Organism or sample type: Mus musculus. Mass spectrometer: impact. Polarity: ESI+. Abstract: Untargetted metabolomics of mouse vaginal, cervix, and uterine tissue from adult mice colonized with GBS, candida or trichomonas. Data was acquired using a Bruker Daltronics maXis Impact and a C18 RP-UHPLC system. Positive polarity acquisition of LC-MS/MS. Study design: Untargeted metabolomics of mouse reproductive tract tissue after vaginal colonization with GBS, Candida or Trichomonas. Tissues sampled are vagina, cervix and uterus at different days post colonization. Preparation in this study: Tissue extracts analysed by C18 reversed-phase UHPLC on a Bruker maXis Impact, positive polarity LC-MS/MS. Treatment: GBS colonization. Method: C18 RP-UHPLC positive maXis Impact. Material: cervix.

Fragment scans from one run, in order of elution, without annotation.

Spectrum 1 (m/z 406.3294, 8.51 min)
**Large (30-100%)** 357.2288 339.2206
**Medium (5-30%)** 406.3250 360.3230 358.2340 340.2290 321.2092
**Small (0-5%)** 359.2412 341.2211 339.1493 322.2091

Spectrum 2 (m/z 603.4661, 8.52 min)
**Large (30-100%)** 357.2311 339.2206
**Medium (5-30%)** 544.3458 543.3410 358.2340 340.2232 321.2097 184.0725 104.1080
**Small (0-5%)** 601.4180 600.3543 588.4329 397.3681 359.2283 357.1758 341.2242 328.2290 322.2135 250.1741 146.9840 125.0003 86.0969

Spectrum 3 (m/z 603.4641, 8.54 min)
**Large (30-100%)** 543.3412 357.2308 339.2202 184.0728
**Medium (5-30%)** 601.4238 544.3416 517.3241 423.3755 397.3627 358.2324 341.2172 340.2245 322.2180 321.2108 185.0734 146.9834 104.1084 86.0943

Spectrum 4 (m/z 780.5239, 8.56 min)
**Large (30-100%)** 780.5240 184.0710
**Medium (5-30%)** 146.9816

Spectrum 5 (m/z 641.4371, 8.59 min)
**Large (30-100%)** 641.4349
**Small (0-5%)** 639.3880 390.8568 184.0733

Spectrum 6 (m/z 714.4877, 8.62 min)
**Large (30-100%)** 714.4824
**Medium (5-30%)** 280.1923 184.0727 184.0474

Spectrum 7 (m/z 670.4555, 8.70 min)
**Large (30-100%)** 670.4550
**Medium (5-30%)** 184.0725
**Small (0-5%)** 667.4203

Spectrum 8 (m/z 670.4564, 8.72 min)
**Large (30-100%)** 670.4565
**Small (0-5%)** 184.0722

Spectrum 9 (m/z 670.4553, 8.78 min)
**Large (30-100%)** 670.4553
**Small (0-5%)** 490.8079 184.0736

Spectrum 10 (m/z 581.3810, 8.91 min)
**Large (30-100%)** 581.3806
**Medium (5-30%)** 579.3643 422.8284 400.8363 348.8983 330.8865 308.9009 240.9139 184.0728

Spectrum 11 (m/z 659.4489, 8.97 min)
**Large (30-100%)** 657.4103 656.4270 616.1770 528.7985 500.7997 320.8604

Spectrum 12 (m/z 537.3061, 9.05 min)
**Large (30-100%)** 537.3072
**Medium (5-30%)** 535.3201 534.3148
**Small (0-5%)** 497.2794

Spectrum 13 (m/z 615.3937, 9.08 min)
**Large (30-100%)** 615.7370 615.3997

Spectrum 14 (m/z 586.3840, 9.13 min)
**Large (30-100%)** 586.3864
**Medium (5-30%)** 558.0145 451.2429 362.8571 322.8643 226.9513 168.0004 158.9597

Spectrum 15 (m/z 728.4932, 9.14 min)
**Large (30-100%)** 728.4921
**Medium (5-30%)** 184.0701
**Small (0-5%)** 725.8088 708.1326 618.7657 498.8246 430.8403

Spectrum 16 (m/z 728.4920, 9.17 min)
**Large (30-100%)** 728.4957
**Small (0-5%)** 726.5006 725.8375 589.4754 480.8297 362.2786 339.2806 252.8701 184.0704 117.0900

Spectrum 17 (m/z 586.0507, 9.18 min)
**Large (30-100%)** 586.0517
**Medium (5-30%)** 558.0075 520.7756 451.2441 226.9484 158.9599

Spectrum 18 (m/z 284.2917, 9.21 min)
**Large (30-100%)** 284.2930
**Medium (5-30%)** 267.2842 266.2808 109.1015 98.0952 84.0813
**Small (0-5%)** 70.0685

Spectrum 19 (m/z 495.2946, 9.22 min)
**Large (30-100%)** 495.2947
**Medium (5-30%)** 226.9504 158.9623
**Small (0-5%)** 400.8367 382.8310 360.8475 220.9323 90.9767

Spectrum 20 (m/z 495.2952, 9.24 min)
**Large (30-100%)** 495.2948
**Medium (5-30%)** 226.9476 158.9621 90.9758
**Small (0-5%)** 401.8534 400.8391 382.8304 360.8464 320.8608 220.9360

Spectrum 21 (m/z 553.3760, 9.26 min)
**Large (30-100%)** 553.3779
**Medium (5-30%)** 551.6225 550.6257
**Small (0-5%)** 551.3323 415.2797 158.9607

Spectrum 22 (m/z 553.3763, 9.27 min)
**Large (30-100%)** 553.3788
**Medium (5-30%)** 551.6250 550.6233
**Small (0-5%)** 551.3237 415.2794 216.9140 158.9624

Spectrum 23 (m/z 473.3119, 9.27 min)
**Large (30-100%)** 361.1891 305.1260
**Medium (5-30%)** 473.3139 418.2628 417.2503 362.1918 306.1325 249.0611
**Small (0-5%)** 250.0667

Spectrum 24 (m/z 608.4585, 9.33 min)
**Large (30-100%)** 608.4591 605.7286 605.3978 184.0712
**Medium (5-30%)** 606.3969 606.0641 185.0756 124.9980 104.1061
**Small (0-5%)** 606.7244 605.3267 605.0521 590.4488 425.3969 402.8128 258.1083 158.9612 86.0968

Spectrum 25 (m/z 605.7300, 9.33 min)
**Large (30-100%)** 605.7319 184.0708 104.1061
**Medium (5-30%)** 602.4547
**Small (0-5%)** 603.4648 602.3954 591.4631 590.4537 534.3082 425.3980 265.9585 258.1015 185.0714 129.9826 124.9981 86.0946

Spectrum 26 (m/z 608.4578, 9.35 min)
**Large (30-100%)** 605.7277 184.0715
**Medium (5-30%)** 608.4614 606.3969 606.0674 605.3940 590.4469 258.1065 185.0740 104.1062
**Small (0-5%)** 606.7358 606.0134 591.4569 425.3960 158.9615 124.9979 105.1070 86.0964

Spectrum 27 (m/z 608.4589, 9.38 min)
**Large (30-100%)** 608.4583 605.3929 184.0714
**Medium (5-30%)** 606.4052 606.0668 605.7269 104.1060
**Small (0-5%)** 606.7375 591.4489 590.4452 426.3906 425.3912 258.1013 226.9477 185.0758 158.9608 124.9971 86.0964

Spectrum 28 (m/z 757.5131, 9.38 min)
**Large (30-100%)** 757.5128
**Medium (5-30%)** 184.0706

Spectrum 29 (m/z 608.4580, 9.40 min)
**Large (30-100%)** 608.4594 184.0712
**Medium (5-30%)** 606.0610 605.7302 605.3934 185.0749 104.1063
**Small (0-5%)** 606.3946 591.4485 590.4501 425.3964 265.9585 258.1031 129.9873 124.9994 90.9758 86.0964

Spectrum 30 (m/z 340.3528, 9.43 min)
**Large (30-100%)** 340.3528
**Medium (5-30%)** 88.0749
**Small (0-5%)** 338.3394

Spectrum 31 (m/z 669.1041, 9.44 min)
**Large (30-100%)** 669.1028
**Medium (5-30%)** 490.8083 226.9485 158.9601

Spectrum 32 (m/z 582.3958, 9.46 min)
**Large (30-100%)** 582.3962
**Medium (5-30%)** 422.8192 330.8813 240.9145
**Small (0-5%)** 450.8109 400.8385 398.8669 348.8914 308.9029 302.8561 280.9051 226.9460 158.9598

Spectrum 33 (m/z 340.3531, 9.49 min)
**Large (30-100%)** 340.3518
**Medium (5-30%)** 338.3330 88.0751
**Small (0-5%)** 184.8859

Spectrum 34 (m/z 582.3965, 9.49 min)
**Large (30-100%)** 582.3958
**Medium (5-30%)** 240.9136
**Small (0-5%)** 422.8205 400.8367 398.8688 382.8274 370.8718 348.8918 330.8846 312.8750 308.9054 280.9107 226.9425 158.9625

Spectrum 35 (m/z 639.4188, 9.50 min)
**Large (30-100%)** 639.4146
**Medium (5-30%)** 637.4042 458.8387 430.8380 390.8528 322.8633 226.9470
**Small (0-5%)** 528.8021 362.8541 184.0730

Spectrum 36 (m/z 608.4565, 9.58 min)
**Large (30-100%)** 608.4551 184.0703
**Medium (5-30%)** 590.4395 185.0751 104.1051
**Small (0-5%)** 591.4479 425.3814 265.9627 258.1021 158.9596 124.9981

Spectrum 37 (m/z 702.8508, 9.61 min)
**Large (30-100%)** 226.9474 184.0702
**Medium (5-30%)** 362.9173 185.0718 158.9604
**Small (0-5%)** 124.9987 90.9739

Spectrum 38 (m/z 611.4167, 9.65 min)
**Large (30-100%)** 611.4139 184.0692
**Medium (5-30%)** 609.4665 608.4538 104.1061
**Small (0-5%)** 608.3849 590.4536 520.7697 460.8062 425.3867 185.0697 124.9938 90.9749

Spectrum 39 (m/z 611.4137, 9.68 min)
**Large (30-100%)** 611.4139 184.0697
**Medium (5-30%)** 609.4580 608.4553 104.1052
**Small (0-5%)** 609.3845 590.4267 425.3934 362.8469 344.8079 258.1012 226.9483 185.0713

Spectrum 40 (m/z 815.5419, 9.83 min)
**Large (30-100%)** 815.5478
**Medium (5-30%)** 184.0686
**Small (0-5%)** 812.5187 605.5353 226.9505 207.9926

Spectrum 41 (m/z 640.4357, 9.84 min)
**Large (30-100%)** 640.4313
**Medium (5-30%)** 638.7371 615.0709 614.7313 480.8102 458.8306 390.8463 362.8501 226.9499
**Small (0-5%)** 528.7974 498.8310 430.8418 322.8576

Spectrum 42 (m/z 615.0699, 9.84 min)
**Large (30-100%)** 615.0654
**Medium (5-30%)** 612.4123 611.9155 611.4174 362.8273 226.9477
**Small (0-5%)** 612.8898

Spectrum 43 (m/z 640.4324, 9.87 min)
**Large (30-100%)** 640.4328
**Medium (5-30%)** 638.7383 390.8462
**Small (0-5%)** 614.7323 500.7962 460.7955 458.8323 430.8368 362.8498 340.8766 330.8807 323.8600 322.8598 226.9475 158.9640

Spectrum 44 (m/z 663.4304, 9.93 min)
**Large (30-100%)** 663.4301
**Medium (5-30%)** 661.4658 661.4042 660.4196 330.8832 320.8554 252.8703 226.9456 129.9839

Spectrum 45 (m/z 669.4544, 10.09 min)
**Large (30-100%)** 669.4553
**Medium (5-30%)** 226.9466 158.9591
**Small (0-5%)** 352.8311 265.9558 90.9741

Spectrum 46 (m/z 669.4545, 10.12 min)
**Large (30-100%)** 669.4563
**Medium (5-30%)** 226.9471
**Small (0-5%)** 667.9255 667.5006 352.8237 302.8568 265.9547 264.9255 158.9600 129.9868

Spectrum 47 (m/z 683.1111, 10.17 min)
**Large (30-100%)** 683.1108
**Medium (5-30%)** 470.7998 452.7869 243.9350 226.9450 158.9624

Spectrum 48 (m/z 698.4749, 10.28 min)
**Large (30-100%)** 698.4736 226.9467
**Medium (5-30%)** 696.6425 362.9180 311.2890 294.9307 158.9599 90.9745
**Small (0-5%)** 430.9006 312.2872

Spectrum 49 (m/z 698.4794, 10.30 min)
**Large (30-100%)** 698.4766 226.9464
**Medium (5-30%)** 311.2850 158.9612
**Small (0-5%)** 696.7782 696.6395 490.8076 430.9076 362.9241 312.2901 90.9743

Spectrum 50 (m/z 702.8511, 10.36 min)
**Large (30-100%)** 699.9769 699.4776 226.9470
**Medium (5-30%)** 700.4751 698.9764 430.9031 362.9172 294.9295 227.9475 158.9603
**Small (0-5%)** 698.8879 363.9160 265.9561 129.9852 90.9746

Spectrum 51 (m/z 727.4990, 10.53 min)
**Large (30-100%)** 727.4987
**Small (0-5%)** 390.8494 226.9507 158.9618
